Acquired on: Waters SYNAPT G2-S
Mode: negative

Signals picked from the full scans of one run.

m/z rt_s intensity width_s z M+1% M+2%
202.883 667 1.5e2 10 - - -
235.101 667 1.5e2 6 - - -
335.188 669 2.1e2 14 - - -
307.159 670 1.4e2 9 - - -
765.621 672 2.6e2 26 - - -
338.763 672 1.9e2 11 - - -
196.984 673 2.1e2 44 - - -
292.984 673 1.8e2 14 - - -
356.158 675 2.4e2 21 - - -
348.894 675 2.2e2 10 - - -
284.841 675 1.9e2 21 - - -
174.935 675 1.8e2 10 - - -
119.947 676 2.2e2 16 - - -
178.051 676 1.9e2 28 - - -
338.864 676 1.7e2 6 - - -
195.906 676 1.3e2 8 - - -
409.143 677 2.5e2 22 - - -
695.533 677 2.1e2 10 - - -
919.702 677 1.9e2 7 - - -
409.309 677 1.7e2 9 - - -
412.240 678 2.7e2 9 - - -
493.094 678 2.6e2 9 - - -
233.972 678 1.9e2 16 - - -
805.619 678 1.8e2 21 - - -
458.866 679 1.6e2 6 - - -
437.128 681 3.1e2 9 - - -
335.225 681 2.4e2 20 - - -
422.181 681 1.9e2 13 - - -
196.947 681 1.8e2 15 - - -
653.495 681 1.4e2 8 - - -
384.933 683 2.7e2 78 - - -
806.617 684 1.9e2 17 - - -
456.270 684 1.8e2 8 - - -
250.146 684 1.8e2 8 - - -
768.706 685 1.4e2 11 - - -
381.174 686 2.0e2 10 - - -
196.986 686 1.9e2 10 - - -
467.406 687 3.1e2 5 - - -
333.133 687 2.7e2 24 - - -
693.535 687 1.4e2 11 - - -
481.072 687 1.4e2 9 - - -
225.054 688 2.6e2 21 - - -
383.142 688 2.6e2 21 - - -
290.858 688 2.4e2 15 - - -
442.807 688 1.8e2 6 - - -
284.839 688 1.8e2 9 - - -
493.099 688 1.8e2 5 - - -
141.924 688 1.8e2 7 - - -
374.817 688 1.7e2 7 - - -
118.930 689 1.6e2 11 - - -
377.161 689 1.4e2 8 - - -
196.984 690 2.2e2 22 - - -
877.657 690 2.0e2 10 - - -
233.154 690 2.0e2 23 - - -
468.893 690 1.9e2 17 - - -
174.002 690 1.7e2 18 - - -
312.836 691 2.6e2 20 - - -
183.009 691 2.0e2 7 - - -
138.020 692 2.7e2 10 - - -
235.101 692 1.9e2 19 - - -
300.814 692 1.8e2 13 - - -
312.769 694 2.4e2 6 - - -
125.929 694 2.0e2 20 - - -
696.547 694 1.6e2 9 - - -
327.191 695 2.7e2 14 - - -
341.141 695 1.5e2 12 - - -
274.885 697 3.0e2 13 - - -
297.243 697 2.2e2 18 - - -
406.850 697 1.6e2 9 - - -
458.869 697 1.2e2 8 - - -
213.014 698 1.9e2 24 - - -
132.900 698 1.8e2 8 - - -
758.608 698 1.8e2 7 - - -
166.955 699 2.8e2 21 - - -
141.924 699 1.8e2 10 - - -
495.441 700 2.3e2 11 - - -
254.905 701 2.1e2 25 - - -
492.357 702 1.9e2 10 - - -
470.280 702 1.5e2 7 - - -
484.867 703 2.6e2 19 - - -
477.323 703 1.8e2 8 - - -
371.241 703 1.6e2 14 - - -
295.175 705 3.1e2 14 - - -
389.198 705 3.0e2 12 - - -
184.916 705 2.8e2 52 - - -
381.170 705 2.1e2 10 - - -
101.941 707 2.7e2 24 - - -
398.228 708 2.5e2 11 - - -
233.154 708 2.1e2 11 - - -
354.202 709 2.8e2 36 - - -
125.929 709 2.0e2 9 - - -
500.842 709 1.9e2 6 - - -
691.524 709 1.5e2 8 - - -
328.809 710 2.1e2 17 - - -
384.191 710 1.6e2 13 - - -
426.263 711 2.9e2 12 - - -
738.590 711 2.7e2 29 - - -
805.618 711 2.6e2 32 - - -
128.959 711 1.5e2 14 - - -
920.699 712 1.7e2 10 - - -
390.877 713 2.3e2 15 - - -
312.834 713 1.8e2 34 - - -
132.900 714 2.2e2 11 - - -
441.248 716 3.0e2 12 - - -
280.908 716 1.7e2 10 - - -
267.144 717 3.1e2 10 - - -
439.123 717 1.8e2 12 - - -
379.158 718 2.3e2 10 - - -
104.954 718 2.0e2 12 - - -
667.516 719 2.9e2 9 1 56 -
353.142 719 2.8e2 28 - - -
492.359 719 2.3e2 37 - - -
465.306 720 3.1e2 8 - - -
398.227 720 2.9e2 6 - - -
212.910 720 2.2e2 29 - - -
407.188 721 2.5e2 7 - - -
170.942 722 1.4e2 9 - - -
681.531 723 2.7e2 8 - - -
557.336 723 1.7e2 6 - - -
125.929 723 1.4e2 8 - - -
441.253 724 2.4e2 8 - - -
217.854 724 2.1e2 25 - - -
296.791 724 1.8e2 9 - - -
254.905 725 2.4e2 15 - - -
667.509 725 2.4e2 10 - - -
178.051 725 1.8e2 16 - - -
137.891 725 1.5e2 11 - - -
763.577 726 2.2e2 10 - - -
920.711 726 2.1e2 20 - - -
374.815 726 1.6e2 19 - - -
358.845 728 3.0e2 73 - - -
233.972 728 2.7e2 41 - - -
468.894 728 2.6e2 24 - - -
390.877 728 1.9e2 5 - - -
921.703 728 1.7e2 10 - - -
878.646 728 1.2e2 7 - - -
292.987 729 1.8e2 9 - - -
879.657 729 1.5e2 6 - - -
328.809 730 2.5e2 16 - - -
421.228 730 1.5e2 12 - - -
400.909 731 2.9e2 5 - - -
384.189 731 1.8e2 11 - - -
239.836 732 2.9e2 35 - - -
342.871 732 2.4e2 22 - - -
552.852 732 2.0e2 21 - - -
363.219 733 3.1e2 18 - - -
119.947 734 2.2e2 61 - - -
101.941 734 2.2e2 5 - - -
568.827 734 2.1e2 23 - - -
988.784 734 2.0e2 17 - - -
198.864 734 1.9e2 19 - - -
104.953 734 1.9e2 5 - - -
125.929 734 1.8e2 5 - - -
710.556 735 1.9e2 35 - - -
201.906 735 1.7e2 14 - - -
323.189 735 1.4e2 13 - - -
290.858 736 3.0e2 23 - - -
878.659 736 2.7e2 12 - - -
238.814 736 2.0e2 22 - - -
311.200 736 1.8e2 11 - - -
201.857 737 2.9e2 10 - - -
692.532 737 2.8e2 10 - - -
366.237 737 2.0e2 12 - - -
184.863 737 1.7e2 6 - - -
202.858 738 1.6e2 7 - - -
145.931 740 2.8e2 21 - - -
225.054 740 2.2e2 20 - - -
297.243 742 2.2e2 44 - - -
491.363 742 1.9e2 8 - - -
354.201 742 1.7e2 10 - - -
584.804 742 1.2e2 12 - - -
100.925 743 1.7e2 12 - - -
146.984 744 2.5e2 11 - - -
338.205 744 1.9e2 8 - - -
206.895 744 1.5e2 11 - - -
466.302 745 2.6e2 10 - - -
254.808 745 2.1e2 13 - - -
250.143 745 1.6e2 15 - - -
299.258 746 2.9e2 53 - - -
114.933 746 2.2e2 10 - - -
765.620 746 1.8e2 9 - - -
568.824 746 1.8e2 10 - - -
170.943 746 1.7e2 10 - - -
645.526 746 1.5e2 12 - - -
267.143 747 3.1e2 33 - - -
254.905 747 2.8e2 19 - - -
295.175 747 2.0e2 15 - - -
253.217 747 2.0e2 8 - - -
421.225 747 1.6e2 11 - - -
668.760 747 1.6e2 10 - - -
805.616 748 3.1e2 46 - - -
196.984 748 2.3e2 28 - - -
763.572 748 2.1e2 13 - - -
338.865 748 1.9e2 8 - - -
691.523 749 2.5e2 7 - - -
138.020 749 2.0e2 51 - - -
458.866 749 1.7e2 5 - - -
416.882 750 3.0e2 12 - - -
500.841 750 2.5e2 18 - - -
532.793 750 1.5e2 12 - - -
766.622 750 1.4e2 10 - - -
484.865 752 2.5e2 14 - - -
452.922 752 1.7e2 7 - - -
327.127 753 1.7e2 7 - - -
104.954 753 1.5e2 22 - - -
182.950 753 1.4e2 6 - - -
233.154 754 2.4e2 9 - - -
340.999 754 2.2e2 7 - - -
696.546 755 2.3e2 15 - - -
354.204 755 1.6e2 9 - - -
212.911 756 2.8e2 18 - - -
125.929 756 2.0e2 15 - - -
223.030 756 1.9e2 10 - - -
696.539 756 1.9e2 9 - - -
610.810 756 1.9e2 10 - - -
114.933 756 1.8e2 9 - - -
849.709 756 1.7e2 10 - - -
353.139 757 1.8e2 15 - - -
473.279 757 1.7e2 9 - - -
552.854 757 1.3e2 7 - - -
410.265 758 2.3e2 9 - - -
186.113 759 2.2e2 7 - - -
920.707 759 2.1e2 28 - - -
145.931 760 1.5e2 10 - - -
228.902 761 1.4e2 10 - - -
492.356 764 2.5e2 7 - - -
338.866 764 2.2e2 13 - - -
358.847 764 1.7e2 20 - - -
421.225 764 1.6e2 6 - - -
292.985 765 1.8e2 11 - - -
765.620 765 1.7e2 7 - - -
100.926 765 1.2e2 5 - - -
349.242 766 3.1e2 8 - - -
453.284 766 2.5e2 16 - - -
552.854 766 2.2e2 7 - - -
240.928 766 1.7e2 18 - - -
877.651 767 2.3e2 43 - - -
306.826 767 2.2e2 9 - - -
377.234 767 1.9e2 14 - - -
764.569 767 1.6e2 14 - - -
271.226 768 1.6e2 8 - - -
269.212 769 2.0e2 10 - - -
297.243 769 2.0e2 13 - - -
668.512 769 1.8e2 10 - - -
466.303 770 3.1e2 14 - - -
667.512 770 2.6e2 30 - - -
196.946 770 2.0e2 13 - - -
242.175 771 2.4e2 7 - - -
481.424 771 2.1e2 10 - - -
354.204 771 1.4e2 14 - - -
806.621 772 2.6e2 36 - - -
920.690 772 1.5e2 7 - - -
390.878 773 2.8e2 6 - - -
452.919 773 2.2e2 7 - - -
737.588 773 1.7e2 11 - - -
186.113 774 3.1e2 9 - - -
196.984 774 2.0e2 20 - - -
146.982 774 1.7e2 12 - - -
201.859 777 2.9e2 10 - - -
383.349 777 2.4e2 11 - - -
233.154 777 2.4e2 16 - - -
267.145 778 3.1e2 10 - - -
988.780 778 2.0e2 14 - - -
361.165 778 1.6e2 10 - - -
235.101 779 2.9e2 17 - - -
217.855 779 1.9e2 5 - - -
500.841 780 2.8e2 16 - - -
805.608 780 2.2e2 10 - - -
681.524 781 2.5e2 12 - - -
307.196 781 1.8e2 12 - - -
374.905 781 1.7e2 11 - - -
225.053 782 2.4e2 36 - - -
878.658 782 2.1e2 16 - - -
250.145 782 1.6e2 7 - - -
170.943 782 1.6e2 9 - - -
805.631 782 1.4e2 4 - - -
306.824 782 1.3e2 8 - - -
692.535 784 3.0e2 17 - - -
102.932 784 1.2e2 10 - - -
920.706 785 2.4e2 4 - - -
341.003 785 1.9e2 8 - - -
141.924 785 1.3e2 10 - - -
186.113 787 2.7e2 9 - - -
353.139 787 2.4e2 19 - - -
354.201 787 2.0e2 14 - - -
737.591 787 1.5e2 10 - - -
174.002 789 2.7e2 41 - - -
558.798 789 2.0e2 10 - - -
877.656 789 1.9e2 17 - - -
821.690 789 1.8e2 7 - - -
552.855 789 1.7e2 10 - - -
299.258 790 2.8e2 13 - - -
393.169 790 2.1e2 6 - - -
691.521 790 2.0e2 10 - - -
166.956 792 2.7e2 13 - - -
432.856 792 2.2e2 8 - - -
421.225 792 1.8e2 11 - - -
338.207 794 2.3e2 7 - - -
195.064 794 1.6e2 13 - - -
333.134 797 3.0e2 36 - - -
474.785 802 3.0e2 10 - - -
606.726 804 2.8e2 9 - - -
191.947 804 2.0e2 7 - - -
420.810 805 3.0e2 12 - - -
401.161 805 2.7e2 21 - - -
544.686 806 2.4e2 5 - - -
325.832 807 2.9e2 7 - - -
136.984 807 2.9e2 28 - - -
264.874 807 2.3e2 5 - - -
344.862 808 3.1e2 12 - - -
602.716 808 2.9e2 7 - - -
194.923 808 2.8e2 10 - - -
522.771 808 2.8e2 10 - - -
218.867 808 2.7e2 10 - - -
334.879 808 2.6e2 7 - - -
401.033 808 2.5e2 8 - - -
241.910 808 2.3e2 13 - - -
100.934 808 2.2e2 10 - - -
684.672 809 2.9e2 5 - - -
284.801 809 2.8e2 6 - - -
259.872 809 2.4e2 4 - - -
306.862 811 2.8e2 12 - - -
294.883 811 2.3e2 16 - - -
148.920 811 2.0e2 10 - - -
157.931 812 3.0e2 17 - - -
210.949 812 2.6e2 19 - - -
583.743 812 2.5e2 9 - - -
485.755 812 2.3e2 7 - - -
505.796 813 2.9e2 11 - - -
135.971 814 2.9e2 7 - - -
456.858 814 2.9e2 11 - - -
525.770 814 2.2e2 10 - - -
457.760 814 2.0e2 16 - - -
538.776 814 1.8e2 8 - - -
134.987 815 2.1e2 7 - - -
631.179 816 2.3e2 14 - - -
268.867 816 2.0e2 27 - - -
370.867 816 1.7e2 9 - - -
221.876 817 2.6e2 14 - - -
379.818 817 2.6e2 16 - - -
469.781 817 2.6e2 18 - - -
357.839 818 2.1e2 6 - - -
523.769 818 1.8e2 7 - - -
180.923 819 3.0e2 26 - - -
162.934 819 2.5e2 8 - - -
375.841 820 3.1e2 26 - - -
435.813 820 1.9e2 11 - - -
507.798 820 1.7e2 9 - - -
378.778 820 1.4e2 7 - - -
342.824 821 2.4e2 12 - - -
592.726 821 1.5e2 5 - - -
684.090 823 2.4e2 8 - - -
264.869 823 2.1e2 9 - - -
162.983 823 2.0e2 13 - - -
354.831 823 1.9e2 6 - - -
463.766 823 1.9e2 9 - - -
439.813 823 1.6e2 13 - - -
285.908 824 3.0e2 18 - - -
618.781 824 1.3e2 42 - - -
459.831 825 2.8e2 11 - - -
241.900 825 2.6e2 13 - - -
341.865 825 1.6e2 18 - - -
566.770 825 1.3e2 12 - - -
550.796 826 3.0e2 22 - - -
456.752 826 2.0e2 12 - - -
326.854 826 1.9e2 13 - - -
385.189 826 1.8e2 50 - - -
335.888 827 3.0e2 18 - - -
221.839 827 2.3e2 11 - - -
197.903 827 1.4e2 9 - - -
391.847 827 1.2e2 6 - - -
265.829 828 1.6e2 15 - - -
263.886 828 9.1e1 11 - - -
391.841 829 2.9e2 25 - - -
486.785 830 2.3e2 31 - - -
388.872 830 2.1e2 29 - - -
634.754 830 1.6e2 9 - - -
241.905 831 2.7e2 10 - - -
305.858 831 2.4e2 6 - - -
446.164 832 2.3e2 18 - - -
421.836 833 3.0e2 18 - - -
184.950 833 2.0e2 11 - - -
197.905 833 1.4e2 12 - - -
401.829 835 2.4e2 11 - - -
271.874 835 2.0e2 46 - - -
231.868 835 2.0e2 23 - - -
117.929 835 1.8e2 15 - - -
213.903 835 1.7e2 22 - - -
187.942 835 1.5e2 8 - - -
265.827 835 1.2e2 11 - - -
425.814 835 1.0e2 9 - - -
132.869 836 1.7e2 11 - - -
175.959 837 2.8e2 12 - - -
326.855 837 2.4e2 9 - - -
218.868 837 2.3e2 22 - - -
244.882 837 1.8e2 13 - - -
346.799 837 1.4e2 8 - - -
424.810 838 2.5e2 9 - - -
200.881 838 2.3e2 9 - - -
137.899 838 2.1e2 27 - - -
